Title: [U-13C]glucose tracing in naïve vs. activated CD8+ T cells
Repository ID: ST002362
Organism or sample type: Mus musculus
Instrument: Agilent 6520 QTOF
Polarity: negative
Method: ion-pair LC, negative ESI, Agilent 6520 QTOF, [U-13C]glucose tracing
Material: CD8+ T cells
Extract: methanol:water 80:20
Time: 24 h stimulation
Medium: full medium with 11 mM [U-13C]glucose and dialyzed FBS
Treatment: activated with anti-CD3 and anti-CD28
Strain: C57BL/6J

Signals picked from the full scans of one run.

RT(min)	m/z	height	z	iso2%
6.23	1268.774	6.7e3	-	-
6.23	1098.807	5.8e3	-	-
6.23	928.836	2.3e4	-	-
6.23	826.856	1.1e4	-	-
6.23	1064.811	1.4e4	-	-
6.24	1132.799	1.1e4	-	-
6.24	1030.818	6.7e3	1	-
6.31	1033.988	4.9e3	1	-
6.33	250.030	8.3e3	1	-
6.34	182.043	1.3e4	1	9
6.34	966.002	1.5e4	1	-
6.34	657.953	1.4e4	-	-
6.34	453.991	1.3e4	1	11
6.34	386.005	1.3e4	1	12
6.34	589.965	1.3e4	-	-
6.34	521.977	1.2e4	-	-
6.34	318.017	1.1e4	1	12
6.34	725.939	1.2e4	-	-
6.34	793.926	1.1e4	-	-
6.34	861.913	1.0e4	-	-
6.35	929.900	8.7e3	-	-
6.35	997.887	7.4e3	-	-
6.35	1065.873	5.8e3	-	-
6.36	792.860	2.9e4	-	-
6.36	860.847	2.2e4	-	-
6.36	928.835	1.6e4	-	-
6.36	1132.798	5.6e3	-	-
6.36	894.843	4.9e3	-	-
6.36	962.830	4.8e3	-	-
6.37	996.823	1.0e4	-	-
6.37	1064.810	7.7e3	-	-
6.37	826.855	6.1e3	-	-
6.37	317.951	5.2e3	-	-
6.37	385.938	4.9e3	-	-
6.37	758.867	4.9e3	-	-
6.37	453.926	5.8e3	1	-
6.37	521.913	5.6e3	1	-
6.37	113.989	5.5e3	-	-
6.37	249.964	5.1e3	-	-
6.38	180.973	3.8e4	1	-
6.38	112.986	2.3e5	-	-
6.38	248.962	9.9e4	-	-
6.40	327.970	4.2e4	1	-
6.40	746.915	1.3e4	1	15
6.40	814.904	1.2e4	1	16
6.40	882.891	1.0e4	-	-
6.40	1086.855	6.0e3	1	18
6.40	191.995	9.1e4	1	5
6.40	678.928	1.3e4	1	15
6.40	610.941	1.2e4	1	13
6.41	259.983	3.2e4	1	7
6.41	474.966	1.5e4	1	12
6.41	542.954	1.2e4	1	14
6.41	825.926	5.5e3	-	-
6.41	757.938	5.3e3	-	-
6.41	893.913	5.2e3	1	22
6.41	124.007	1.2e5	1	5
6.41	271.004	2.1e4	1	9
6.41	406.979	1.4e4	1	13
6.41	338.992	9.4e3	1	-
6.41	689.951	5.2e3	1	16
6.42	187.092	5.3e4	-	-
6.42	301.085	1.2e4	1	-
6.42	181.071	8.4e3	-	-
6.42	233.097	6.6e3	-	-
6.44	588.898	2.0e4	-	-
6.44	656.886	1.2e4	-	-
6.44	724.873	9.0e3	-	-
6.44	792.861	7.6e3	-	-
6.44	860.849	4.8e3	1	-
6.45	548.858	6.1e3	-	-
6.45	616.846	5.3e3	-	-
6.45	526.876	5.2e3	-	-
6.46	966.001	9.2e3	1	-
6.46	458.888	7.9e3	1	-
6.47	390.901	1.1e4	-	-
6.47	156.027	6.1e3	-	-
6.47	185.076	8.4e4	-	-
6.47	118.041	1.1e4	-	-
6.47	274.124	9.2e3	-	-
6.47	277.133	7.2e3	-	-
6.47	149.054	5.5e3	-	-
6.47	184.072	5.0e3	-	-
6.48	231.081	2.7e4	-	-
6.48	92.034	2.2e4	-	-
6.48	167.065	1.1e4	-	-
6.48	61.020	5.0e3	-	-
6.48	299.069	4.3e4	-	-
6.48	322.914	1.5e4	-	-
6.48	123.048	1.1e4	-	-
6.49	532.842	6.4e3	-	-
6.49	254.926	2.3e4	1	-
6.49	464.854	8.6e3	-	-
6.49	606.796	6.2e3	-	-
6.49	600.829	4.9e3	-	-
6.50	396.867	8.7e3	-	-
6.50	232.944	1.6e4	-	-
6.50	470.820	7.9e3	-	-
6.51	448.839	9.8e3	-	-
6.51	328.880	8.6e3	-	-
6.51	374.886	6.0e3	-	-
6.51	680.750	5.7e3	-	-
6.51	544.774	5.3e3	-	-
6.51	164.957	5.5e4	-	-
6.51	538.808	8.3e3	-	-
6.51	710.738	5.6e3	-	-
6.51	732.721	5.0e3	-	-
6.51	306.898	1.0e4	-	-
6.52	352.903	9.3e3	-	-
6.52	522.793	8.9e3	-	-
6.52	426.856	9.7e3	-	-
6.52	784.692	5.6e3	-	-
6.53	284.916	2.4e4	-	-
6.53	500.810	1.3e4	-	-
6.53	762.709	1.0e4	-	-
6.53	642.751	9.7e3	-	-
6.53	658.767	6.5e3	-	-
6.53	266.905	6.1e3	-	-
6.53	955.973	4.9e3	1	41
6.53	620.769	1.7e4	-	-
6.53	358.869	1.1e4	-	-
6.53	1033.988	8.6e3	-	-
6.53	404.874	8.1e3	-	-
6.53	882.669	4.8e3	-	-
6.53	598.787	2.2e4	-	-
6.53	478.828	1.7e4	-	-
6.53	740.728	1.0e4	-	-
6.53	860.686	6.0e3	-	-
6.53	549.800	5.3e3	-	-
6.54	221.053	3.3e4	-	-
6.54	718.746	1.5e4	1	-
6.54	223.050	1.0e4	-	-
6.54	838.705	9.0e3	-	-
6.54	527.818	6.6e3	-	-
6.54	587.798	6.4e3	-	-
6.54	647.777	5.6e3	1	-
6.54	636.785	9.1e3	-	-
6.54	516.827	7.3e3	-	-
6.54	756.745	6.3e3	-	-
6.54	876.702	5.5e3	1	21
6.54	707.756	5.3e3	-	-
6.54	996.662	5.0e3	-	-
6.55	576.806	4.6e4	1	-
6.55	456.846	3.6e4	-	-
6.55	198.918	2.5e4	-	-
6.55	816.724	2.3e4	1	5
6.55	936.683	1.1e4	1	-
6.55	1056.642	6.2e3	-	-
6.55	216.929	8.1e4	-	-
6.55	210.963	1.4e4	-	-
6.56	78.959	6.0e4	-	-
6.56	194.948	4.0e5	1	2
6.56	96.970	3.9e5	1	1
6.56	176.937	2.2e5	-	-
6.56	296.897	7.8e3	-	-
6.57	292.070	1.0e5	1	-
6.57	294.076	4.2e4	-	-
6.57	295.078	2.3e4	-	-
6.57	282.049	2.3e4	-	-
6.57	111.019	1.7e4	-	-
6.57	816.721	1.4e4	-	-
6.57	296.082	8.6e3	-	-
6.57	285.057	8.0e3	-	-
6.57	112.022	5.8e3	-	-
6.57	291.065	5.6e3	-	-
6.57	936.680	5.5e3	-	-
6.58	193.026	5.0e4	1	-
6.58	191.019	1.6e4	-	-
6.58	196.036	1.5e4	-	-
6.58	197.039	5.3e3	-	-
6.58	118.041	5.2e3	-	-
6.58	185.076	4.2e4	-	-
6.58	231.081	1.7e4	-	-
6.58	92.034	1.1e4	-	-
6.58	718.745	6.6e3	1	-
6.58	358.868	5.6e3	-	-
6.58	379.143	5.5e3	-	-
6.58	123.048	5.4e3	-	-
6.58	838.703	4.9e3	-	-
6.59	221.053	1.5e5	-	-
6.59	223.050	4.6e4	-	-
6.59	478.828	8.6e3	-	-
6.59	220.049	8.2e3	-	-
6.59	598.786	8.2e3	-	-
6.59	379.146	5.3e3	-	-
6.59	167.065	5.2e3	-	-
6.62	68.996	4.4e4	-	-
6.62	113.989	5.0e3	-	-
6.62	955.972	4.9e3	1	40
6.63	232.944	4.9e3	-	-
6.67	193.026	5.0e4	1	-
6.67	195.033	2.5e4	-	-
6.67	191.019	1.6e4	-	-
6.67	196.036	1.4e4	-	-
6.67	385.963	6.7e3	-	-
6.67	192.023	5.0e3	-	-
6.68	266.004	2.1e4	1	-
6.68	1033.988	1.3e4	1	-
6.68	268.011	9.6e3	-	-
6.68	197.039	5.9e3	-	-
